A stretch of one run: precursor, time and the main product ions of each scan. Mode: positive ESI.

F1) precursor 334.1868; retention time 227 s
No.	m/z	intensité
1	97.0643	3
2	101.0588	3
3	105.0326	23
4	123.0802	4
5	137.0948	2
6	149.0589	100
7	150.0632	16
8	151.0639	3
9	181.0871	4

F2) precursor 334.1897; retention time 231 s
No.	m/z	intensité
1	101.0590	5
2	105.0337	38
3	123.0783	4
4	149.0590	100
5	150.0640	15
6	151.0649	3

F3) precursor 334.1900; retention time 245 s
No.	m/z	intensité
1	97.0657	3
2	99.0457	5
3	101.0611	5
4	105.0341	37
5	149.0598	100
6	150.0636	20
7	195.0869	3
8	207.1037	3

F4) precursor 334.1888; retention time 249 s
No.	m/z	intensité
1	105.0335	23
2	106.0355	5
3	113.0581	3
4	123.0803	3
5	149.0600	100
6	150.0633	14

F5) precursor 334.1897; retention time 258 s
No.	m/z	intensité
1	97.0651	12
2	101.0619	7
3	105.0341	28
4	109.0654	5
5	111.0451	5
6	113.0592	4
7	123.0807	6
8	137.0951	3
9	139.0770	5
10	149.0607	100
11	150.0637	13
12	169.0907	4
13	195.0892	3
14	248.2101	4

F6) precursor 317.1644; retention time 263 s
No.	m/z	intensité
1	81.0720	5
2	91.0564	4
3	97.0663	7
4	101.0598	6
5	105.0335	65
6	106.0397	4
7	113.0617	6
8	137.0592	5
9	137.0988	5
10	149.0610	100
11	150.0630	11
12	183.0721	4
13	227.1197	7
14	240.0959	4

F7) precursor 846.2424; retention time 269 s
No.	m/z	intensité
1	86.0981	65
2	102.0554	23
3	104.0541	47
4	110.0729	22
5	120.0814	75
6	129.1041	100
7	173.0933	28
8	201.0909	35
9	201.1262	43
10	205.1022	21
11	217.0845	59
12	229.1198	26
13	243.0819	26
14	330.1714	21

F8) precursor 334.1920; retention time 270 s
No.	m/z	intensité
1	105.0346	30
2	106.0377	5
3	109.0658	5
4	113.0587	4
5	123.0860	4
6	131.0710	4
7	139.0743	3
8	149.0612	100
9	150.0633	8
10	169.0907	3

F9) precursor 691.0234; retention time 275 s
No.	m/z	intensité
1	84.0820	25
2	86.0977	55
3	110.0723	100
4	120.0818	71
5	129.1030	79
6	131.0825	13
7	136.0770	23
8	155.0824	17
9	185.1674	23
10	187.1461	20
11	201.1261	14
12	226.1206	17
13	553.3203	16
14	654.3716	20

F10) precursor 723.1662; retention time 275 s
No.	m/z	intensité
1	72.0829	14
2	84.0825	27
3	86.0977	61
4	110.0722	100
5	120.0819	69
6	129.1033	75
7	131.0823	14
8	136.0765	16
9	155.0831	20
10	159.0781	14
11	185.1669	27
12	187.1458	18
13	226.1217	14
14	654.3704	24

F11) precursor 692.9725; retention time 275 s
No.	m/z	intensité
1	72.0826	16
2	84.0825	21
3	86.0981	59
4	110.0721	100
5	116.0719	14
6	120.0816	81
7	129.1031	68
8	131.0822	15
9	136.0771	17
10	155.0837	14
11	159.0774	14
12	185.1663	25
13	187.1465	20
14	654.3686	20

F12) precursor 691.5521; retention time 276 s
No.	m/z	intensité
1	70.0670	18
2	84.0814	35
3	86.0974	67
4	110.0722	100
5	120.0809	78
6	129.1031	82
7	136.0766	25
8	155.0815	15
9	159.0795	18
10	185.1664	25
11	187.1438	18
12	209.1037	14
13	553.3188	16
14	654.3687	25

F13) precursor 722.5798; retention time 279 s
No.	m/z	intensité
1	70.0668	21
2	72.0821	23
3	84.0455	28
4	84.0816	31
5	86.0975	72
6	102.0556	16
7	110.0720	85
8	120.0810	91
9	129.1032	100
10	136.0764	55
11	159.0927	33
12	185.1668	17
13	187.1448	17
14	201.1254	21

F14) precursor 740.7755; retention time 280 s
No.	m/z	intensité
1	70.0676	18
2	72.0823	27
3	84.0459	33
4	84.0815	33
5	86.0977	51
6	102.0561	18
7	110.0717	69
8	120.0815	74
9	129.1030	100
10	136.0765	49
11	159.0925	33
12	201.1244	20
13	217.1352	18
14	443.2687	21

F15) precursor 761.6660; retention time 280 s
No.	m/z	intensité
1	70.0666	21
2	72.0824	21
3	84.0456	37
4	84.0820	39
5	86.0971	68
6	101.0715	19
7	102.0550	18
8	110.0717	78
9	120.0816	81
10	129.1029	100
11	136.0764	56
12	159.0931	37
13	201.1246	21
14	443.2672	21

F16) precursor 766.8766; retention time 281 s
No.	m/z	intensité
1	70.0668	23
2	72.0826	26
3	84.0458	32
4	84.0818	36
5	86.0974	52
6	110.0720	77
7	120.0817	71
8	129.1028	100
9	130.0662	21
10	136.0764	43
11	159.0926	43
12	201.1249	20
13	213.0878	21
14	443.2684	23

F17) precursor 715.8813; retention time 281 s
No.	m/z	intensité
1	70.0664	22
2	72.0829	22
3	84.0460	39
4	84.0820	60
5	86.0977	60
6	102.0561	27
7	110.0724	85
8	120.0816	90
9	129.1031	100
10	136.0762	65
11	159.0926	56
12	183.1509	19
13	201.1249	22
14	443.2682	28

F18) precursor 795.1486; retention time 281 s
No.	m/z	intensité
1	70.0671	30
2	72.0828	32
3	84.0459	34
4	84.0819	42
5	86.0973	64
6	102.0549	19
7	110.0716	69
8	120.0815	69
9	129.1031	100
10	130.0654	24
11	136.0764	56
12	159.0925	51
13	201.1248	26
14	443.2680	23

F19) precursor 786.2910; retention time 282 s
No.	m/z	intensité
1	72.0829	16
2	84.0457	29
3	84.0821	32
4	86.0977	51
5	101.0712	15
6	102.0551	17
7	110.0719	68
8	120.0813	62
9	129.1035	100
10	130.0659	19
11	136.0764	51
12	159.0931	38
13	183.1508	16
14	443.2691	20

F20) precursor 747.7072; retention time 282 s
No.	m/z	intensité
1	70.0668	18
2	72.0814	17
3	84.0457	33
4	84.0822	29
5	86.0975	51
6	101.0715	18
7	102.0564	16
8	110.0721	59
9	120.0815	70
10	129.1029	100
11	136.0765	64
12	159.0925	48
13	183.1507	18
14	443.2671	20

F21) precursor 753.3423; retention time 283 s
No.	m/z	intensité
1	70.0667	21
2	72.0818	22
3	84.0456	30
4	84.0822	30
5	86.0974	61
6	102.0561	14
7	110.0720	72
8	120.0813	74
9	129.1028	100
10	130.0664	19
11	136.0766	59
12	159.0931	41
13	183.1512	17
14	443.2691	15

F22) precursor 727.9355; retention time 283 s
No.	m/z	intensité
1	70.0672	18
2	72.0819	26
3	84.0461	32
4	84.0823	46
5	86.0977	57
6	102.0561	24
7	110.0719	88
8	120.0821	83
9	129.1030	100
10	130.0661	16
11	136.0766	57
12	159.0926	45
13	173.1306	16
14	201.1247	14

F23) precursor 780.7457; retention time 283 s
No.	m/z	intensité
1	70.0671	19
2	72.0819	15
3	84.0456	30
4	84.0823	29
5	86.0979	59
6	110.0720	59
7	120.0811	64
8	129.1029	100
9	130.0651	19
10	136.0765	70
11	159.0919	42
12	201.1257	17
13	223.1122	16
14	443.2662	17

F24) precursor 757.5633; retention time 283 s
No.	m/z	intensité
1	70.0665	19
2	72.0833	15
3	84.0457	20
4	84.0822	31
5	86.0976	49
6	102.0562	18
7	110.0718	62
8	120.0818	63
9	129.1030	100
10	130.0662	16
11	136.0777	55
12	159.0921	32
13	183.1515	16
14	443.2663	13

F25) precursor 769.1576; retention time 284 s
No.	m/z	intensité
1	70.0670	19
2	72.0824	18
3	84.0461	23
4	84.0824	35
5	86.0977	53
6	102.0547	20
7	110.0723	69
8	120.0817	58
9	129.1033	100
10	136.0770	56
11	159.0929	47
12	183.1509	16
13	201.1237	17
14	443.2656	16

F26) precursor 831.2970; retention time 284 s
No.	m/z	intensité
1	70.0667	20
2	72.0822	15
3	84.0451	18
4	84.0819	32
5	86.0977	51
6	110.0718	33
7	120.0814	70
8	129.1032	98
9	136.0766	100
10	159.0916	28
11	183.1509	18
12	201.1249	20
13	229.1203	17
14	267.1192	18

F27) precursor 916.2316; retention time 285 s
No.	m/z	intensité
1	70.0668	16
2	72.0823	18
3	84.0819	27
4	86.0978	47
5	110.0722	27
6	120.0819	48
7	129.1027	100
8	130.0657	13
9	136.0766	81
10	159.0928	23
11	201.1238	19
12	229.1202	19
13	267.1179	14
14	843.9832	13

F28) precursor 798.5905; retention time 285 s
No.	m/z	intensité
1	70.0667	15
2	72.0821	14
3	84.0460	11
4	84.0819	27
5	86.0978	41
6	110.0724	34
7	120.0815	53
8	129.1029	100
9	130.0662	9
10	136.0766	70
11	159.0924	27
12	183.1510	16
13	201.1242	10
14	223.1099	10

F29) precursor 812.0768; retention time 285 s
No.	m/z	intensité
1	70.0668	15
2	72.0823	16
3	84.0453	16
4	84.0817	31
5	86.0975	42
6	110.0720	39
7	120.0812	48
8	129.1032	100
9	130.0661	14
10	136.0760	78
11	159.0921	31
12	201.1239	15
13	211.1456	14
14	229.1185	12

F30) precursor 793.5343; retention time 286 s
No.	m/z	intensité
1	70.0668	21
2	72.0826	19
3	84.0456	16
4	84.0822	36
5	86.0976	51
6	102.0559	13
7	110.0718	64
8	120.0814	68
9	129.1028	100
10	130.0657	17
11	136.0764	74
12	159.0924	39
13	183.1505	18
14	237.1358	18

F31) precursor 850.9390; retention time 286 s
No.	m/z	intensité
1	70.0666	18
2	72.0824	11
3	84.0457	12
4	84.0821	31
5	86.0976	45
6	110.0717	33
7	120.0816	56
8	129.1030	100
9	136.0764	72
10	159.0917	24
11	183.1500	14
12	201.1233	19
13	229.1179	12
14	267.1167	12

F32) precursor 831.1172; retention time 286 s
No.	m/z	intensité
1	70.0674	17
2	72.0819	17
3	84.0455	18
4	84.0824	26
5	86.0975	47
6	104.0547	17
7	110.0721	43
8	120.0813	59
9	129.1028	100
10	136.0769	88
11	159.0912	25
12	183.1500	16
13	201.1254	20
14	229.1199	17

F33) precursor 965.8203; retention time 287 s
No.	m/z	intensité
1	70.0667	18
2	72.0824	16
3	84.0448	12
4	84.0827	21
5	86.0979	59
6	110.0721	32
7	120.0817	47
8	129.1033	95
9	136.0765	100
10	159.0916	20
11	183.1510	14
12	201.1238	26
13	229.1208	21
14	267.1187	16

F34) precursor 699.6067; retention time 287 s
No.	m/z	intensité
1	72.0818	17
2	84.0444	18
3	84.0822	34
4	86.0973	64
5	102.0548	19
6	110.0718	76
7	120.0815	83
8	129.1028	100
9	130.0663	25
10	136.0757	83
11	159.0917	50
12	185.1668	21
13	211.1471	17
14	226.1228	17

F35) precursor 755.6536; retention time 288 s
No.	m/z	intensité
1	72.0827	11
2	84.0453	16
3	84.0826	20
4	86.0974	48
5	110.0720	66
6	120.0812	47
7	129.1034	100
8	130.0655	13
9	131.0822	12
10	136.0761	44
11	159.0931	33
12	201.1252	11
13	223.1108	13
14	237.1368	16

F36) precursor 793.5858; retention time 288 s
No.	m/z	intensité
1	70.0672	21
2	84.0456	18
3	84.0819	38
4	86.0975	59
5	104.0544	14
6	110.0718	74
7	120.0817	72
8	129.1034	100
9	130.0647	18
10	136.0761	82
11	159.0916	37
12	183.1506	17
13	201.1255	17
14	237.1372	17

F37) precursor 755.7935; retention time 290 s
No.	m/z	intensité
1	70.0677	14
2	72.0825	14
3	84.0457	19
4	84.0819	32
5	86.0978	67
6	110.0718	73
7	120.0811	77
8	129.1032	100
9	136.0775	50
10	157.1365	12
11	159.0918	44
12	183.1494	15
13	237.1373	18
14	251.1524	12

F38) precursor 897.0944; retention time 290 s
No.	m/z	intensité
1	72.0825	20
2	84.0460	18
3	84.0824	34
4	86.0977	68
5	101.0726	16
6	110.0719	36
7	120.0814	58
8	129.1027	100
9	136.0756	72
10	143.1192	22
11	159.0922	51
12	171.1144	17
13	201.1260	17
14	229.1200	16

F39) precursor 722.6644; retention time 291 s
No.	m/z	intensité
1	72.0812	21
2	84.0448	19
3	84.0817	29
4	86.0976	99
5	110.0716	89
6	120.0812	92
7	129.1027	100
8	130.0672	20
9	136.0773	60
10	159.0901	56
11	171.1147	24
12	185.1657	19
13	195.0881	29
14	226.1216	18

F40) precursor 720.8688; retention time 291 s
No.	m/z	intensité
1	84.0457	19
2	84.0834	25
3	86.0982	73
4	102.0561	21
5	110.0723	78
6	120.0814	94
7	129.1033	100
8	130.0671	17
9	136.0755	74
10	156.0772	21
11	159.0916	46
12	185.1639	15
13	195.0896	22
14	237.1383	22

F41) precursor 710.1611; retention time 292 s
No.	m/z	intensité
1	70.0665	18
2	72.0809	14
3	84.0457	24
4	84.0820	22
5	86.0976	60
6	110.0711	50
7	120.0813	87
8	129.1031	100
9	130.0644	14
10	136.0753	36
11	143.1179	14
12	159.0920	44
13	187.0737	20
14	231.1203	15

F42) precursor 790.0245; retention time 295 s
No.	m/z	intensité
1	84.0454	23
2	84.0817	44
3	86.0974	59
4	102.0558	25
5	104.0537	15
6	110.0718	56
7	120.0810	97
8	129.1036	100
9	136.0759	39
10	159.0915	33
11	169.1327	16
12	201.1273	15
13	217.0853	16
14	240.1362	15

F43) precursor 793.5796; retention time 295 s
No.	m/z	intensité
1	70.0671	20
2	72.0827	21
3	84.0456	26
4	84.0819	39
5	86.0975	60
6	102.0554	14
7	104.0540	25
8	110.0720	43
9	120.0813	78
10	129.1027	100
11	136.0753	58
12	159.0921	35
13	185.1660	14
14	201.1247	16

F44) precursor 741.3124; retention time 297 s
No.	m/z	intensité
1	70.0661	16
2	84.0448	23
3	84.0815	38
4	86.0974	72
5	101.0716	14
6	104.0529	26
7	110.0722	32
8	120.0812	95
9	129.1024	100
10	130.0649	21
11	136.0756	34
12	159.0925	50
13	169.1347	19
14	201.1256	17

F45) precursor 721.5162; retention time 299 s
No.	m/z	intensité
1	70.0671	16
2	72.0821	17
3	84.0454	15
4	84.0817	39
5	86.0975	47
6	110.0724	64
7	120.0814	69
8	129.1028	100
9	130.0656	16
10	136.0766	33
11	159.0929	39
12	160.0949	17
13	201.1247	15
14	240.1354	15

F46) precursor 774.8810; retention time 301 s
No.	m/z	intensité
1	70.0663	20
2	84.0466	19
3	84.0817	37
4	86.0977	53
5	102.0553	16
6	104.0536	18
7	110.0722	51
8	120.0814	49
9	129.1026	100
10	130.0653	34
11	136.0756	37
12	159.0919	80
13	171.1140	17
14	183.1505	17

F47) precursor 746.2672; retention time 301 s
No.	m/z	intensité
1	70.0665	25
2	72.0822	21
3	84.0449	28
4	84.0808	27
5	86.0977	56
6	104.0538	19
7	110.0705	31
8	120.0816	56
9	129.1027	100
10	130.0646	28
11	136.0756	69
12	159.0921	60
13	173.1307	22
14	195.0894	20

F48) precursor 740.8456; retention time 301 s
No.	m/z	intensité
1	84.0450	36
2	84.0826	23
3	86.0979	63
4	101.0711	15
5	103.0562	16
6	110.0721	46
7	120.0819	67
8	129.1030	100
9	130.0656	22
10	136.0758	63
11	143.1195	14
12	159.0921	55
13	183.1505	14
14	201.1253	15

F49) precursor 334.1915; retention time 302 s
No.	m/z	intensité
1	105.0354	27
2	115.0767	6
3	123.0792	5
4	149.0603	100
5	150.0646	9
6	165.0917	4
7	170.0908	5

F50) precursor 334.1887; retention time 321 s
No.	m/z	intensité
1	105.0351	27
2	123.0792	9
3	127.0759	6
4	139.1095	4
5	149.0602	100
6	150.0636	12
7	169.0918	4

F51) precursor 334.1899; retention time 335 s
No.	m/z	intensité
1	93.0700	4
2	97.0663	7
3	105.0336	27
4	137.0983	6
5	149.0612	100
6	150.0632	12
7	169.0863	8

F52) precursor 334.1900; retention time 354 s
No.	m/z	intensité
1	105.0346	31
2	111.0822	4
3	115.0765	5
4	123.0781	12
5	149.0604	100
6	150.0629	7

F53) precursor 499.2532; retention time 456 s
No.	m/z	intensité
1	95.0859	12
2	123.0415	25
3	123.0796	17
4	137.0585	18
5	138.0665	10
6	181.0824	12
7	193.0800	11
8	193.1246	8
9	195.0894	100
10	196.0902	10
11	197.0795	8
12	223.0960	9
13	237.1100	8
14	255.1174	9

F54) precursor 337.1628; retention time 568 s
No.	m/z	intensité
1	85.1022	42
2	95.0856	36
3	97.1017	37
4	107.0819	47
5	109.0999	65
6	111.0803	42
7	111.1165	38
8	123.0801	62
9	135.1171	62
10	183.0613	40
11	193.0844	42
12	209.0741	41
13	284.2942	100
14	335.1827	57

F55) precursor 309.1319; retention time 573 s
No.	m/z	intensité
1	93.0693	20
2	121.0606	49
3	123.0446	51
4	123.0807	34
5	123.1195	29
6	137.0936	20
7	145.0969	21
8	179.0680	37
9	181.0832	53
10	235.1263	22
11	237.1095	20
12	251.1243	48
13	307.1519	100
14	309.1330	52

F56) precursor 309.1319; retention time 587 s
No.	m/z	intensité
1	85.1038	32
2	95.0858	47
3	111.0807	33
4	121.0610	57
5	121.1007	30
6	123.0416	64
7	123.0781	32
8	135.1176	36
9	181.0851	95
10	207.0986	37
11	237.1074	49
12	251.1253	38
13	307.1519	83
14	309.1295	100

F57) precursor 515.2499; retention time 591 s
No.	m/z	intensité
1	121.0602	23
2	123.0417	100
3	137.0570	45
4	165.0512	22
5	181.0823	39
6	195.0905	83
7	197.0773	60
8	223.0939	22
9	237.1077	24
10	255.1196	60
11	256.2650	23
12	271.1154	21
13	311.1504	25
14	513.2725	22

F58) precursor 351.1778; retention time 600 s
No.	m/z	intensité
1	86.0960	20
2	121.0611	30
3	123.0400	46
4	179.1028	34
5	181.0835	47
6	209.0767	33
7	221.1148	30
8	223.0938	38
9	235.1286	37
10	284.2952	56
11	291.1221	30
12	293.1364	22
13	349.1950	60
14	351.1786	100

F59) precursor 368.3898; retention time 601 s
No.	m/z	intensité
1	60.0460	23
2	121.1004	18
3	123.0400	45
4	123.0800	20
5	137.0578	19
6	139.0727	12
7	179.0658	17
8	181.0823	19
9	195.0942	13
10	197.0794	18
11	209.0769	36
12	237.1101	35
13	284.2961	18
14	366.3745	100

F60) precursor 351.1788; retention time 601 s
No.	m/z	intensité
1	123.0422	100
2	123.0824	62
3	163.0734	46
4	181.0832	48
5	209.0767	40
6	235.1322	55
7	237.1075	47
8	284.2978	93
9	291.1192	54
10	291.1572	56
11	293.1356	75
12	349.1638	83
13	349.1948	99
14	351.1785	97

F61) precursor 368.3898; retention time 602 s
No.	m/z	intensité
1	121.0625	12
2	123.0416	35
3	123.0800	14
4	137.0581	16
5	179.0676	12
6	181.0858	20
7	183.0611	16
8	195.0968	14
9	209.0780	32
10	223.0918	14
11	237.1097	26
12	255.1190	12
13	366.3746	100
14	368.3872	18

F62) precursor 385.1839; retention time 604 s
No.	m/z	intensité
1	60.0465	13
2	121.0617	40
3	121.1027	19
4	123.0409	52
5	137.0548	22
6	179.0655	15
7	179.1039	20
8	181.0826	36
9	183.0610	31
10	197.0790	19
11	255.1211	100
12	295.1525	14
13	382.4055	19
14	383.4096	19

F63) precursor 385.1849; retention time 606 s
No.	m/z	intensité
1	109.1016	16
2	121.0628	31
3	123.0413	47
4	135.0785	15
5	137.0556	16
6	138.0630	16
7	179.0678	18
8	179.1047	30
9	181.0824	37
10	183.0625	60
11	195.1001	17
12	197.0778	20
13	237.1084	20
14	255.1196	100

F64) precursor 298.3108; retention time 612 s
No.	m/z	intensité
1	60.0471	10
2	109.0995	9
3	111.0447	11
4	111.0802	6
5	119.0850	7
6	121.1008	15
7	123.0787	14
8	123.1158	6
9	125.0598	8
10	135.1174	8
11	137.0969	14
12	159.1161	6
13	175.1119	8
14	298.3107	100

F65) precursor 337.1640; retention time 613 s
No.	m/z	intensité
1	95.0866	52
2	107.0843	36
3	115.0760	40
4	135.1171	37
5	149.0944	35
6	193.0829	100
7	209.0817	73
8	277.1409	63
9	277.1777	42
10	279.1559	39
11	335.1472	54
12	335.1824	77
13	335.2180	42
14	337.1594	51

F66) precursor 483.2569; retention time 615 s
No.	m/z	intensité
1	121.0613	19
2	123.0414	100
3	123.1154	19
4	179.0663	18
5	181.0845	56
6	195.0910	83
7	209.0776	39
8	221.1128	24
9	223.0927	28
10	235.1316	22
11	237.1104	33
12	251.1248	20
13	295.1499	22
14	481.2433	21

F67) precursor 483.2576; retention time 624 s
No.	m/z	intensité
1	121.0608	31
2	123.0412	84
3	179.0656	25
4	181.0838	48
5	193.0842	20
6	195.0889	100
7	209.0782	35
8	223.0930	29
9	235.1299	20
10	237.1097	38
11	255.1213	27
12	295.1537	20
13	353.1950	19
14	483.2564	25

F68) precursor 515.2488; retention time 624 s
No.	m/z	intensité
1	123.0410	60
2	137.0572	34
3	138.0645	16
4	179.1042	16
5	181.0833	37
6	183.0608	23
7	195.0892	100
8	196.0947	16
9	197.0782	25
10	209.0774	28
11	223.0940	18
12	237.1103	27
13	251.1241	15
14	255.1191	27

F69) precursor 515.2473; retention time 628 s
No.	m/z	intensité
1	121.0627	31
2	123.0417	75
3	123.0782	24
4	137.0559	45
5	138.0645	19
6	181.0841	47
7	183.0602	31
8	193.0810	20
9	195.0902	100
10	197.0773	41
11	209.0770	31
12	235.1279	20
13	237.1094	43
14	255.1166	43

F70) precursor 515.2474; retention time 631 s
No.	m/z	intensité
1	123.0414	76
2	123.0809	25
3	137.0560	40
4	179.0691	21
5	181.0838	50
6	183.0619	25
7	193.0839	32
8	195.0895	100
9	197.0780	25
10	237.1098	48
11	251.1284	21
12	253.1061	23
13	255.1180	65
14	267.1224	38

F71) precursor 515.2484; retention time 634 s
No.	m/z	intensité
1	121.0624	22
2	123.0408	65
3	123.0812	24
4	137.0559	34
5	139.0739	17
6	165.0501	17
7	181.0825	36
8	183.0610	24
9	195.0881	100
10	197.0770	28
11	223.0944	19
12	237.1091	24
13	255.1222	49
14	267.1187	22

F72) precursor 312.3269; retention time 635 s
No.	m/z	intensité
1	60.0457	16
2	95.0480	9
3	111.0427	15
4	113.0598	10
5	119.0824	12
6	121.0615	10
7	123.0805	14
8	149.0957	10
9	179.0662	13
10	181.0828	56
11	183.0614	18
12	256.2635	8
13	310.3112	35
14	312.3275	100

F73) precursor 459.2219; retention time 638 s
No.	m/z	intensité
1	121.0627	24
2	123.0406	100
3	123.0800	23
4	137.0555	68
5	165.0513	20
6	179.0697	20
7	181.0820	25
8	183.0622	32
9	195.0953	27
10	197.0772	33
11	237.1100	20
12	255.1188	71
13	269.1359	36
14	329.1572	25

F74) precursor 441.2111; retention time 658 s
No.	m/z	intensité
1	123.0412	100
2	137.0562	35
3	177.0868	21
4	181.0838	58
5	195.0979	27
6	197.0777	31
7	209.0777	28
8	235.1316	21
9	237.1099	35
10	237.1446	27
11	239.0881	21
12	255.1200	41
13	267.1190	22
14	439.2317	21

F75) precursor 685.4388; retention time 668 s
No.	m/z	intensité
1	123.0402	4
2	137.0564	3
3	181.0831	3
4	195.0947	2
5	197.0780	2
6	209.0775	3
7	237.1084	2
8	253.1046	2
9	255.1193	2
10	267.1208	2
11	311.1457	2
12	329.1568	2
13	683.5952	3
14	685.4403	100

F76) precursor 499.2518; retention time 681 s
No.	m/z	intensité
1	123.0413	100
2	137.0566	48
3	163.0716	24
4	181.0838	72
5	193.0819	34
6	195.0962	52
7	209.0767	47
8	211.0933	27
9	221.1141	28
10	223.0915	28
11	237.1067	44
12	253.1049	31
13	255.1211	53
14	295.1536	31

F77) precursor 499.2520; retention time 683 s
No.	m/z	intensité
1	123.0411	100
2	137.0568	47
3	177.0872	31
4	181.0822	76
5	193.0816	39
6	195.0970	40
7	197.0774	41
8	209.0784	33
9	223.0935	41
10	237.1099	50
11	251.1245	28
12	255.1194	46
13	295.1487	28
14	499.2502	35

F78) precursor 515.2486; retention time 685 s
No.	m/z	intensité
1	123.0413	100
2	137.0572	59
3	181.0825	90
4	183.0630	29
5	193.0851	33
6	195.0986	39
7	197.0777	41
8	209.0777	37
9	237.1093	45
10	251.1237	25
11	255.1214	41
12	267.1196	32
13	295.1513	28
14	325.1626	26

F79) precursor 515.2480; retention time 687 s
No.	m/z	intensité
1	121.0617	21
2	123.0413	100
3	137.0558	28
4	165.0511	26
5	181.0830	64
6	193.0824	24
7	195.0962	34
8	197.0789	28
9	209.0770	22
10	223.0928	22
11	237.1093	33
12	251.1251	31
13	255.1206	49
14	267.1231	23

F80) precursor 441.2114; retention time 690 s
No.	m/z	intensité
1	74.0973	22
2	123.0412	100
3	137.0569	35
4	181.0832	35
5	183.0623	25
6	193.0834	21
7	195.0984	35
8	197.0773	17
9	209.0775	27
10	223.0938	20
11	237.1074	34
12	237.1463	30
13	251.1248	23
14	255.1207	35

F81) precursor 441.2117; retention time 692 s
No.	m/z	intensité
1	121.0628	36
2	123.0410	100
3	137.0569	31
4	181.0835	43
5	183.0614	32
6	193.0809	28
7	197.0786	30
8	209.0788	39
9	237.1098	54
10	237.1455	26
11	251.1234	29
12	255.1205	49
13	311.1435	27
14	439.2290	32

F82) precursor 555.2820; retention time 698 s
No.	m/z	intensité
1	123.0406	100
2	137.0577	49
3	163.0709	28
4	181.0838	49
5	193.0835	38
6	195.0956	51
7	209.0783	39
8	223.0943	33
9	237.1098	49
10	251.1255	32
11	253.1037	36
12	255.1198	27
13	267.1226	31
14	311.1490	29

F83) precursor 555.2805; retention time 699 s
No.	m/z	intensité
1	123.0410	100
2	137.0572	32
3	179.0669	26
4	181.0840	57
5	193.0842	21
6	195.0988	39
7	197.0776	24
8	209.0774	45
9	221.1170	21
10	223.0923	19
11	235.1309	19
12	237.1086	49
13	251.1268	20
14	295.1517	32

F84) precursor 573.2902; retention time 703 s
No.	m/z	intensité
1	123.0408	100
2	137.0559	34
3	181.0831	60
4	193.0838	29
5	195.0975	49
6	197.0775	55
7	209.0768	37
8	211.0928	36
9	237.1080	28
10	255.1215	35
11	311.1471	33
12	313.1643	30
13	329.1573	53
14	571.5037	28

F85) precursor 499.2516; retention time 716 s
No.	m/z	intensité
1	121.0617	36
2	123.0410	90
3	137.0578	50
4	179.0665	32
5	181.0828	100
6	193.0829	35
7	195.0968	40
8	197.0771	40
9	209.0775	49
10	223.0920	37
11	237.1100	47
12	255.1181	48
13	295.1539	33
14	499.2508	31

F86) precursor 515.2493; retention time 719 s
No.	m/z	intensité
1	74.0975	38
2	123.0410	100
3	137.0573	57
4	179.0689	36
5	181.0835	78
6	183.0616	36
7	195.0972	41
8	197.0795	51
9	209.0782	41
10	237.1084	45
11	255.1213	57
12	267.1186	26
13	383.2033	29
14	513.2671	27

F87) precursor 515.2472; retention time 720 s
No.	m/z	intensité
1	123.0409	100
2	137.0558	48
3	177.0882	22
4	179.1025	21
5	181.0824	53
6	183.0603	37
7	195.0986	56
8	197.0777	50
9	209.0773	48
10	223.0937	38
11	237.1081	43
12	255.1201	48
13	267.1196	25
14	325.1597	25

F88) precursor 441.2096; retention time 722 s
No.	m/z	intensité
1	121.0632	30
2	123.0408	100
3	137.0567	41
4	165.0520	26
5	181.0829	37
6	183.0621	30
7	193.0824	37
8	197.0778	43
9	209.0776	48
10	223.0934	30
11	237.1103	48
12	237.1451	27
13	255.1201	34
14	439.2295	26

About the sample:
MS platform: maXis
Run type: blank
Dataset: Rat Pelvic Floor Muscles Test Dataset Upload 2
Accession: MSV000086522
